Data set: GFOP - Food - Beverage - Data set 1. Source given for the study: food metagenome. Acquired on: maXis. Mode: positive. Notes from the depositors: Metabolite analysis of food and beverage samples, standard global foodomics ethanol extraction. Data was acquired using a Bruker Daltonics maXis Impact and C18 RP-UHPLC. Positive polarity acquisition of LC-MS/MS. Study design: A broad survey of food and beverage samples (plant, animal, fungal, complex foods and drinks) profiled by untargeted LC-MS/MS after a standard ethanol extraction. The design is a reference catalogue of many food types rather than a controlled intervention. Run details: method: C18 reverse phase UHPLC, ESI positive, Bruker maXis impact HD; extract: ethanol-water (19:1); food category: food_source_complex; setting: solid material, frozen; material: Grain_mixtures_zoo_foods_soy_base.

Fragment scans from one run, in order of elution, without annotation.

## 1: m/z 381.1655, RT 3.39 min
large [25-100%]	271.1068, 243.1122
small [0-25%]	287.1050, 257.0927, 229.0974, 299.1028, 317.1140, 245.0922, 272.1115, 215.1193, 244.1182, 201.1044, 164.0715, 239.0853, 289.1211, 305.1138, 134.0629, 253.0950, 256.0887, 300.1060, 273.1214, 226.0901, 259.1061, 227.0845, 217.1022

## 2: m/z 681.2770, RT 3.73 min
large [25-100%]	319.1290, 301.1178
small [0-25%]	320.1324, 337.1395, 302.1209, 204.0656, 259.1067, 345.1427, 313.1184, 140.0704, 206.0813

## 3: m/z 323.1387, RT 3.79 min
large [25-100%]	147.0443
small [0-25%]	160.0749, 119.0506, 148.0473, 137.0610

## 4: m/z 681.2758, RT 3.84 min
large [25-100%]	319.1289, 301.1186
small [0-25%]	320.1322, 337.1383, 259.1090, 302.1216, 204.0652, 206.0787, 140.0722, 271.0593, 345.1436, 313.1205, 338.1410

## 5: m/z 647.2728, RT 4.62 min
large [25-100%]	285.1228, 303.1332, 243.1124
small [0-25%]	286.1272, 301.1174, 204.0674, 206.0771, 140.0704, 313.1213, 301.0707, 255.1098, 645.3265, 302.1248, 257.1219, 644.0122, 174.0552, 474.1642, 141.0813, 385.1425, 430.1830

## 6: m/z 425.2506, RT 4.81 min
large [25-100%]	425.2514
small [0-25%]	423.2315, 118.0855, 177.0525, 145.0935

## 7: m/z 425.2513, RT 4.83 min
large [25-100%]	425.2513
small [0-25%]	423.2364

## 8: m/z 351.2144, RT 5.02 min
large [25-100%]	351.2133
small [0-25%]	349.2000, 306.2098, 287.1144, 107.0866

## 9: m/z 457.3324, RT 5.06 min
large [25-100%]	144.1022
small [0-25%]	145.1041, 187.1486, 367.1809, 201.1636, 133.1006, 205.1580, 189.1627, 385.1880, 177.1635, 121.1030, 149.1310, 411.3252, 161.1319, 175.1494, 454.3227, 119.0837, 203.1797, 163.1471, 368.1864, 159.1182, 190.1655, 309.1368, 173.1318, 144.0725, 107.0860, 95.0867, 375.3045, 393.3114, 202.1647, 188.1525, 247.1718, 165.1284, 185.1323, 123.1179

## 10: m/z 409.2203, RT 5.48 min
large [25-100%]	409.2199
small [0-25%]	407.2406, 229.0725

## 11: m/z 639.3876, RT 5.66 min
large [25-100%]	331.1884
small [0-25%]	332.1910, 461.2517, 479.2603, 333.2016, 313.1772

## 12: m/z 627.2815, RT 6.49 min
large [25-100%]	627.2813
small [0-25%]	567.2607, 624.0362, 568.2631, 625.0353, 507.2400, 335.2181, 337.1063, 315.1886, 336.2248, 599.2870, 542.0059, 494.2314, 495.2403, 609.2820, 569.2594, 549.2516, 625.2673, 596.2594, 539.2318, 493.2240, 625.4034, 560.0169, 449.1979, 625.3434

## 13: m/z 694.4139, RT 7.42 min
large [25-100%]	694.4150
small [0-25%]	547.3450, 548.3470

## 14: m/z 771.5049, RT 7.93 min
large [25-100%]	609.4509, 184.0731, 610.4568, 771.5045
small [0-25%]	611.4680, 535.4177, 591.4482, 517.4041, 592.4406, 249.1656, 351.2769, 501.3527, 421.3042, 185.1320, 518.4067, 161.1322, 379.3012, 565.4294, 133.0976, 173.1327, 753.4979

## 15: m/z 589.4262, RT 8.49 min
large [25-100%]	589.4270
small [0-25%]	411.3624, 412.3652, 157.1016

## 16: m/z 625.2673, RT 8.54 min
large [25-100%]	622.0292
small [0-25%]	623.0319, 540.0067, 477.9897, 558.0172, 475.9929

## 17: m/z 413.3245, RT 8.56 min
large [25-100%]	413.3239
small [0-25%]	337.2054, 319.1940

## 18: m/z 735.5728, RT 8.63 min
large [25-100%]	379.2829, 184.0736, 380.2850
small [0-25%]	185.0772, 379.2249, 381.2927, 733.6125

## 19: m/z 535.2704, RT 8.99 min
large [25-100%]	535.2698
small [0-25%]	507.2727, 508.2825, 447.2104

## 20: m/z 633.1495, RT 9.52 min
large [25-100%]	633.1492
small [0-25%]	357.0663, 355.0691, 223.0638, 299.0627, 225.0603, 356.0743, 287.0068, 358.0670, 301.0619, 285.0130, 361.0218, 373.0949, 286.0096, 167.0518, 300.0561, 302.0633, 268.0037, 226.0422, 372.1121, 227.0368

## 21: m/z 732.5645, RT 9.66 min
large [25-100%]	552.4996, 184.0725, 570.5101, 280.2638, 553.5013, 262.2534, 534.4877
small [0-25%]	298.2731, 571.5109, 339.2890, 281.2676, 272.2596, 554.5036, 185.0763, 245.2271, 516.4760, 263.2401, 729.0038, 729.4980, 535.4942, 314.2689, 591.5617, 368.3143, 316.2857, 555.5036, 340.2931, 592.5706, 572.5179, 250.2541

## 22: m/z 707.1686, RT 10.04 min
large [25-100%]	707.1683
small [0-25%]	357.0694, 356.0712, 355.0703, 223.0637, 361.0302, 299.0652, 301.0605, 285.0076, 431.0818, 286.0059, 360.0332, 224.0653, 300.0606, 373.1052, 225.0548, 281.0516, 73.0481, 371.0996, 282.0466, 149.0447, 359.0271, 705.6202

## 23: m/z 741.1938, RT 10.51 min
large [25-100%]	184.0732, 299.0614, 359.0285
small [0-25%]	149.0453, 355.0710, 415.0357, 281.0528, 167.0560, 239.0943, 360.0285, 416.0415, 301.0603, 341.0164, 344.9813, 300.0627, 361.0252, 225.0446, 429.0865, 185.0784, 285.0088, 227.0373, 342.0191, 221.0845, 241.0964, 150.0479, 286.0108, 73.0470, 226.0441

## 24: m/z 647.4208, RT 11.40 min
large [25-100%]	647.4249
small [0-25%]	632.4165, 475.2849

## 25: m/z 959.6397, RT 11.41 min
large [25-100%]	959.6369
small [0-25%]	707.4560, 957.6678, 533.3282, 591.3813, 765.4935, 229.1438, 475.2885, 936.6477, 795.6547, 823.5355

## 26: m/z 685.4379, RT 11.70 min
large [25-100%]	685.4365
small [0-25%]	683.4377

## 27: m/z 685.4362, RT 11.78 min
large [25-100%]	685.4365

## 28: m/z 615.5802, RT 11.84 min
large [25-100%]	615.5806

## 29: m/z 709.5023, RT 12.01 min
large [25-100%]	641.5130, 642.5146, 706.1335, 705.8030, 706.4735
small [0-25%]	551.3232, 706.8054, 663.4470, 607.4036, 690.4595, 643.5117, 707.4675, 495.2690, 675.4549, 90.9779, 325.2164, 707.1448, 707.5159

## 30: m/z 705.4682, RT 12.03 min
large [25-100%]	705.4664, 641.5129
small [0-25%]	690.4564, 642.5107, 690.1359, 690.8010, 475.2892, 510.3267, 551.3287, 663.4541, 495.2680, 533.3303, 607.4031, 691.4562, 175.0256, 481.8175, 597.3896, 651.4302

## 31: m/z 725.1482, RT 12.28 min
large [25-100%]	725.1455, 685.4363
small [0-25%]	686.4349, 709.8148, 709.4856, 707.4669, 568.8727, 475.2869, 158.9686
